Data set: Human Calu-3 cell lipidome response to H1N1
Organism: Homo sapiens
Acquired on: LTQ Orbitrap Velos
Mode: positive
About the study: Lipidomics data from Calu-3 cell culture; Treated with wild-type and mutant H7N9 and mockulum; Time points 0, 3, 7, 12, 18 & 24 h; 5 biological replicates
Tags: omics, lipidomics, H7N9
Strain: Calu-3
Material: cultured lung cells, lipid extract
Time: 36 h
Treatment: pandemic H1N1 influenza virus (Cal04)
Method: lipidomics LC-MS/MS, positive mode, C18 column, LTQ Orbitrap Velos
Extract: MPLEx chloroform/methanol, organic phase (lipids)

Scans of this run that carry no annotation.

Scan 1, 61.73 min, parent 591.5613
peak_mz|norm. int.
155.1398|40.0
177.0710|21.8
197.2137|72.3
223.2083|30.2
263.1951|20.6
265.1862|41.3
267.2703|47.1
293.2977|26.5
299.2761|24.6
308.9641|100.0
310.0616|25.2
323.2932|19.3
351.3214|32.5
479.3717|43.4
492.1058|30.7
494.3799|29.9
495.4170|35.0
505.1176|52.9
527.1198|26.6
535.4648|19.4
536.6352|26.6
574.6463|18.5

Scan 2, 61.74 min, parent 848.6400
peak_mz|norm. int.
183.1613|4.6
184.0412|100.0
224.0855|2.7
292.6875|3.5
308.1095|3.4
333.1751|4.4
460.2710|4.9
465.2553|4.1
510.2507|4.7
563.4800|6.6
565.0981|2.1
568.6952|4.2
641.5031|5.0
663.5505|3.2
665.6288|3.8
707.6597|6.5
725.5166|6.7
788.6899|5.0
789.6119|39.2

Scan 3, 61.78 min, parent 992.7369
peak_mz|norm. int.
330.0194|10.7
331.0301|13.6
388.0717|22.9
389.0156|39.1
390.0464|28.1
426.2424|9.7
650.6764|6.1
668.8972|14.2
708.3832|7.0
787.7919|10.9
792.5339|10.3
801.5961|9.8
808.6418|6.5
809.7482|19.2
878.0989|7.3
916.6035|12.0
932.6721|23.2
933.6777|100.0
934.6812|32.9
973.7720|25.6
974.8872|12.0
976.3755|6.1

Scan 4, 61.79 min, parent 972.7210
peak_mz|norm. int.
264.2567|4.6
384.4028|3.1
618.6788|9.7
630.6349|100.0
631.3620|3.1
632.6366|11.5
648.6511|93.4
792.6895|5.2
810.6908|35.8
954.6895|2.3

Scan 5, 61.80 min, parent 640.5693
peak_mz|norm. int.
92.9563|8.2
110.0099|7.6
120.1283|7.6
121.8764|7.8
146.0490|8.3
162.8598|7.5
165.1523|8.4
248.0176|9.5
255.2296|10.3
264.2719|9.9
269.7767|7.0
283.2587|100.0
284.2624|78.3
285.2664|32.7
311.2898|44.8
312.2932|62.6
313.2974|27.4
340.2873|12.4
349.6839|8.9
371.2220|8.4
577.6002|8.1
622.6056|41.2

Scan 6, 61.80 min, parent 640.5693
peak_mz|norm. int.
156.1411|6.1
255.1882|23.5
283.3486|100.0
284.1995|67.8
285.3094|25.2
311.2910|86.3
312.2698|31.0
313.3294|39.8
327.2416|11.6
346.2395|6.2
415.7390|12.7
458.0081|8.5
530.4791|5.2
538.1665|5.5
565.5817|11.9
570.2923|15.1
580.5446|11.5
582.4664|15.4
594.8499|7.6
619.6545|16.8
622.7122|81.1
623.3744|5.5

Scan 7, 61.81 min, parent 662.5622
peak_mz|norm. int.
91.0529|6.8
95.0844|9.1
97.0999|3.4
105.0683|4.7
109.0992|5.7
117.0678|3.1
119.0838|6.9
121.0994|4.4
131.0833|7.7
133.0991|7.0
135.1149|3.5
147.1149|5.2
184.0721|3.2
185.1299|3.7
203.1765|19.9
260.9696|3.1
269.2224|14.8
285.2757|5.7
287.2332|13.9
315.9244|3.3
341.3002|100.0
361.2692|11.3

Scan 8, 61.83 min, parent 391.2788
peak_mz|norm. int.
123.1663|5.1
196.2360|2.7
197.1768|6.5
293.2931|100.0
294.2951|8.0

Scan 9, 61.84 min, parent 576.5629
peak_mz|norm. int.
95.0842|2.8
252.2650|11.0
264.2648|100.0
282.2750|18.8
312.3214|2.2

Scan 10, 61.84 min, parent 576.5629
peak_mz|norm. int.
163.1700|66.7
237.2816|100.0
239.1238|55.5
240.1766|37.3
261.2746|74.9
284.2356|61.3
313.1939|48.8
320.2900|52.7
321.3104|52.5
356.3002|24.4
377.8626|15.9
380.1781|22.7
382.9635|16.7
444.5155|53.7
459.4988|23.9
503.9952|61.2
508.0401|27.4
518.4407|66.8
521.6971|57.3
536.2567|12.7
558.7043|52.6
574.2912|53.7

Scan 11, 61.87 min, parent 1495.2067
peak_mz|norm. int.
719.8094|5.3
720.6259|56.1
721.6002|23.9
734.6116|9.5
746.7184|81.8
747.6690|32.9
748.7260|100.0
749.7234|45.8
760.6454|18.5
761.6627|7.0
762.6275|15.0
763.7681|5.8
774.7097|74.3
775.7313|40.3
788.6677|12.2
789.7463|5.3
903.7502|6.4
929.7141|9.1
930.8153|5.4
957.7905|10.2
1435.1633|6.7
1436.2445|14.4

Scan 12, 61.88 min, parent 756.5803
peak_mz|norm. int.
95.0844|16.5
97.1001|7.3
107.0842|4.3
109.0999|11.1
121.0997|7.8
123.1153|6.6
129.0529|4.7
133.0995|4.5
135.1151|6.2
161.1305|5.9
266.2805|6.4
273.2541|9.4
294.3119|9.3
337.2694|55.2
339.2848|16.1
364.2569|17.6
365.3005|89.3
367.3159|34.8
390.2721|5.9
392.2874|21.1
393.3315|100.0
420.3183|9.1
